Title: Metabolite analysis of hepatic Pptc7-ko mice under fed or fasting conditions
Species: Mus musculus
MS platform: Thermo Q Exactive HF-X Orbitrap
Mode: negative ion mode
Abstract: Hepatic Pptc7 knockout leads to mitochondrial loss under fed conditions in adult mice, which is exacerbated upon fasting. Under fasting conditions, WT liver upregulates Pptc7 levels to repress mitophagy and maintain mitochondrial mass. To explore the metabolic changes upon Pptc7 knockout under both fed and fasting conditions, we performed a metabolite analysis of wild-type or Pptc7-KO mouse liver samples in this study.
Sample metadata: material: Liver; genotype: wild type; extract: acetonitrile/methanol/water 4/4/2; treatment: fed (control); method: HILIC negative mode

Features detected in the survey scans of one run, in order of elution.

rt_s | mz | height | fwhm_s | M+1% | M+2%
152 | 155.873 | 5.8e5 | 32 | - | -
152 | 91.029 | 1.1e6 | 10 | - | -
152 | 515.029 | 1.0e6 | 9 | 30 | -
152 | 116.971 | 8.6e5 | 21 | - | -
152 | 140.907 | 6.6e5 | 10 | - | -
153 | 213.037 | 3.0e6 | 14 | 8 | -
153 | 208.934 | 2.0e6 | 28 | - | -
153 | 500.268 | 1.4e6 | 28 | - | -
153 | 154.876 | 6.9e5 | 10 | - | -
153 | 146.849 | 6.5e5 | 10 | - | -
153 | 123.901 | 2.7e6 | 38 | - | -
153 | 386.949 | 6.7e5 | 7 | - | -
154 | 112.998 | 8.0e5 | 12 | - | -
154 | 210.931 | 7.8e5 | 17 | - | -
154 | 114.935 | 4.8e6 | 9 | - | -
154 | 119.946 | 1.2e6 | 27 | - | -
154 | 125.899 | 1.2e6 | 46 | - | -
154 | 118.058 | 1.1e6 | 26 | - | -
154 | 115.014 | 9.3e5 | 13 | - | -
154 | 132.867 | 7.7e5 | 44 | - | -
154 | 286.912 | 5.8e5 | 20 | - | -
156 | 555.272 | 1.3e6 | 25 | - | -
158 | 116.933 | 2.1e6 | 8 | - | -
158 | 202.033 | 7.7e5 | 14 | - | -
160 | 361.202 | 1.3e6 | 16 | 20 | -
162 | 135.970 | 3.0e6 | 26 | - | -
162 | 85.003 | 2.0e6 | 21 | - | -
162 | 91.029 | 1.1e6 | 8 | - | -
162 | 167.996 | 7.3e5 | 19 | - | -
162 | 199.058 | 6.8e5 | 16 | - | -
163 | 136.006 | 2.2e6 | 18 | - | -
163 | 186.113 | 1.7e6 | 10 | 13 | -
164 | 163.017 | 3.2e6 | 19 | - | -
167 | 276.969 | 1.3e6 | 24 | - | -
168 | 119.975 | 2.8e6 | 8 | - | -
169 | 116.933 | 2.1e6 | 5 | - | -
170 | 594.272 | 6.5e5 | 36 | - | -
170 | 122.021 | 6.6e5 | 16 | - | -
172 | 313.931 | 1.3e6 | 92 | - | -
172 | 91.029 | 1.1e6 | 7 | - | -
172 | 185.006 | 7.1e5 | 20 | - | -
172 | 165.076 | 6.2e5 | 16 | - | -
173 | 128.009 | 1.8e6 | 13 | - | -
173 | 885.549 | 7.9e5 | 68 | - | -
174 | 116.933 | 2.1e6 | 68 | - | -
175 | 513.272 | 4.7e6 | 37 | - | -
175 | 91.029 | 1.1e6 | 6 | - | -
175 | 516.281 | 9.9e5 | 9 | - | -
178 | 157.012 | 1.3e6 | 17 | - | -
182 | 347.073 | 3.0e6 | 12 | 15 | -
182 | 201.113 | 1.4e6 | 17 | 13 | -
183 | 116.024 | 1.7e6 | 149 | - | -
183 | 171.052 | 7.0e5 | 19 | - | -
184 | 85.003 | 2.1e6 | 16 | - | -
186 | 175.024 | 1.4e6 | 22 | - | -
187 | 119.975 | 2.8e6 | 61 | - | -
188 | 135.970 | 2.5e6 | 3 | - | -
188 | 135.131 | 8.8e5 | 13 | - | -
188 | 202.050 | 6.2e5 | 21 | - | -
189 | 308.996 | 8.3e5 | 23 | - | -
190 | 220.008 | 2.7e6 | 22 | 6 | -
190 | 135.970 | 2.6e6 | 4 | - | -
190 | 158.938 | 8.9e5 | 139 | - | -
190 | 333.094 | 8.4e5 | 25 | - | -
190 | 217.034 | 3.4e6 | 24 | - | -
190 | 293.051 | 2.4e6 | 13 | 13 | -
190 | 136.027 | 1.8e6 | 23 | - | -
190 | 401.082 | 1.8e6 | 13 | - | -
190 | 483.085 | 7.3e5 | 13 | - | -
191 | 299.037 | 9.8e5 | 24 | - | -
192 | 92.024 | 4.4e6 | 15 | - | -
193 | 516.281 | 1.4e6 | 7 | - | -
193 | 380.104 | 9.8e5 | 13 | - | -
193 | 135.002 | 6.4e5 | 23 | - | -
194 | 197.989 | 1.6e6 | 18 | - | -
194 | 134.928 | 1.1e6 | 13 | - | -
194 | 308.062 | 6.2e5 | 23 | - | -
194 | 326.069 | 7.8e5 | 23 | - | -
194 | 281.036 | 7.7e5 | 28 | - | -
196 | 245.066 | 9.4e5 | 23 | - | -
196 | 140.034 | 1.2e6 | 24 | - | -
196 | 462.955 | 6.9e5 | 23 | - | -
197 | 135.970 | 2.7e6 | 4 | - | -
197 | 152.034 | 1.3e6 | 23 | - | -
197 | 122.024 | 6.8e5 | 23 | - | -
197 | 110.024 | 5.3e6 | 22 | 6 | -
197 | 85.003 | 2.1e6 | 7 | - | -
197 | 200.056 | 1.9e6 | 23 | 10 | -
197 | 91.029 | 1.2e6 | 23 | - | -
198 | 279.039 | 2.8e6 | 28 | - | -
198 | 487.131 | 2.7e6 | 11 | 16 | -
198 | 509.113 | 1.1e6 | 16 | - | -
198 | 458.983 | 8.0e5 | 23 | - | -
198 | 407.068 | 7.6e5 | 17 | - | -
198 | 347.047 | 7.4e5 | 23 | - | -
198 | 111.019 | 3.3e6 | 27 | - | -
198 | 82.029 | 1.4e6 | 26 | - | -
199 | 328.039 | 5.9e5 | 22 | - | -
200 | 331.078 | 3.7e6 | 14 | 14 | -
200 | 88.011 | 1.2e6 | 34 | - | -
200 | 303.029 | 1.2e6 | 23 | - | -
200 | 208.028 | 9.4e5 | 32 | - | -
201 | 135.970 | 3.0e6 | 21 | - | -
202 | 168.033 | 3.1e6 | 19 | - | -
202 | 245.077 | 2.6e6 | 19 | - | -
202 | 264.000 | 1.5e6 | 13 | - | -
203 | 253.093 | 6.9e5 | 13 | - | -
205 | 91.029 | 1.2e6 | 9 | - | -
205 | 169.011 | 1.6e6 | 28 | - | -
206 | 235.953 | 3.2e6 | 166 | - | -
207 | 188.034 | 8.8e5 | 38 | - | -
207 | 260.974 | 7.4e5 | 31 | - | -
207 | 113.023 | 5.8e5 | 28 | - | -
208 | 112.051 | 2.5e6 | 17 | - | -
208 | 301.093 | 1.3e6 | 14 | - | -
209 | 149.045 | 7.2e5 | 22 | - | -
209 | 116.024 | 1.8e6 | 40 | - | -
210 | 85.003 | 2.1e6 | 12 | - | -
210 | 115.039 | 1.8e6 | 26 | - | -
210 | 361.114 | 9.5e5 | 15 | 23 | -
211 | 209.066 | 8.5e5 | 21 | - | -
211 | 255.088 | 8.2e5 | 18 | - | -
211 | 179.996 | 7.3e5 | 24 | - | -
211 | 112.051 | 2.6e6 | 9 | - | -
212 | 171.986 | 1.2e6 | 27 | - | -
212 | 374.245 | 9.4e5 | 2 | - | -
213 | 115.039 | 2.1e6 | 4 | - | -
214 | 146.850 | 6.6e5 | 3 | - | -
214 | 154.876 | 6.1e5 | 3 | - | -
216 | 116.927 | 4.7e6 | 201 | - | -
216 | 91.029 | 9.7e5 | 3 | - | -
216 | 164.057 | 1.0e6 | 21 | - | -
217 | 142.981 | 6.5e5 | 14 | - | -
217 | 124.001 | 2.2e6 | 103 | - | -
217 | 134.046 | 1.8e6 | 6 | - | -
217 | 96.959 | 6.5e5 | 19 | - | -
218 | 85.003 | 2.1e6 | 10 | - | -
218 | 144.044 | 6.1e5 | 47 | - | -
220 | 91.029 | 1.0e6 | 4 | - | -
220 | 122.975 | 2.4e6 | 12 | - | -
220 | 68.013 | 1.3e6 | 216 | - | -
221 | 244.897 | 2.3e6 | 45 | - | -
221 | 305.023 | 1.3e6 | 115 | 13 | -
221 | 224.022 | 7.2e5 | 33 | - | -
222 | 212.023 | 1.0e6 | 21 | - | -
223 | 135.970 | 2.6e6 | 7 | - | -
225 | 93.008 | 1.3e6 | 30 | - | -
227 | 251.078 | 6.2e5 | 21 | - | -
229 | 137.035 | 1.4e6 | 30 | - | -
229 | 163.060 | 6.0e5 | 32 | - | -
229 | 214.021 | 3.8e6 | 27 | - | -
229 | 135.970 | 2.7e6 | 9 | - | -
231 | 117.045 | 1.5e6 | 8 | - | -
231 | 84.950 | 3.4e6 | 93 | - | -
231 | 122.975 | 1.9e6 | 18 | - | -
231 | 116.024 | 1.9e6 | 13 | - | -
231 | 85.999 | 1.1e6 | 346 | - | -
232 | 210.103 | 1.1e6 | 14 | 17 | -
232 | 150.991 | 8.9e5 | 13 | - | -
234 | 91.029 | 1.1e6 | 17 | - | -
236 | 111.008 | 1.4e6 | 17 | - | -
240 | 150.904 | 2.4e6 | 4 | - | -
240 | 151.144 | 2.3e6 | 3 | - | -
240 | 99.008 | 2.1e6 | 14 | - | -
240 | 91.029 | 1.1e6 | 7 | - | -
240 | 151.058 | 9.7e5 | 19 | - | -
240 | 140.907 | 6.6e5 | 9 | - | -
240 | 141.123 | 6.2e5 | 3 | - | -
240 | 155.125 | 5.9e5 | 3 | - | -
241 | 152.023 | 2.9e6 | 25 | - | -
242 | 406.940 | 6.9e5 | 22 | - | -
242 | 303.059 | 6.9e5 | 21 | - | -
243 | 108.019 | 2.8e6 | 25 | - | -
244 | 229.007 | 6.0e5 | 27 | - | -
245 | 116.933 | 1.7e6 | 36 | - | -
245 | 93.008 | 1.2e6 | 7 | - | -
245 | 151.061 | 8.3e5 | 5 | - | -
246 | 135.970 | 2.7e6 | 14 | - | -
246 | 87.008 | 2.1e6 | 3 | - | -
248 | 479.009 | 6.4e5 | 24 | - | -
249 | 91.029 | 1.1e6 | 5 | - | -
250 | 206.082 | 1.9e6 | 58 | - | -
254 | 135.970 | 2.5e6 | 9 | - | -
254 | 122.975 | 1.5e6 | 70 | - | -
254 | 228.511 | 1.5e6 | 30 | - | -
254 | 134.046 | 1.2e6 | 30 | - | -
254 | 337.236 | 9.2e5 | 186 | - | -
259 | 162.939 | 1.3e6 | 273 | - | -
259 | 138.055 | 8.5e5 | 44 | - | -
260 | 91.029 | 1.0e6 | 4 | - | -
260 | 96.975 | 6.0e5 | 22 | - | -
261 | 79.956 | 7.4e5 | 36 | - | -
263 | 199.027 | 1.6e6 | 38 | - | -
263 | 517.284 | 9.4e5 | 31 | - | -
264 | 116.024 | 1.8e6 | 21 | 7 | -
264 | 91.029 | 1.2e6 | 3 | - | -
265 | 131.034 | 8.9e5 | 50 | - | -
267 | 71.013 | 2.3e6 | 25 | - | -
267 | 208.028 | 5.8e5 | 24 | - | -
267 | 91.029 | 1.1e6 | 3 | - | -
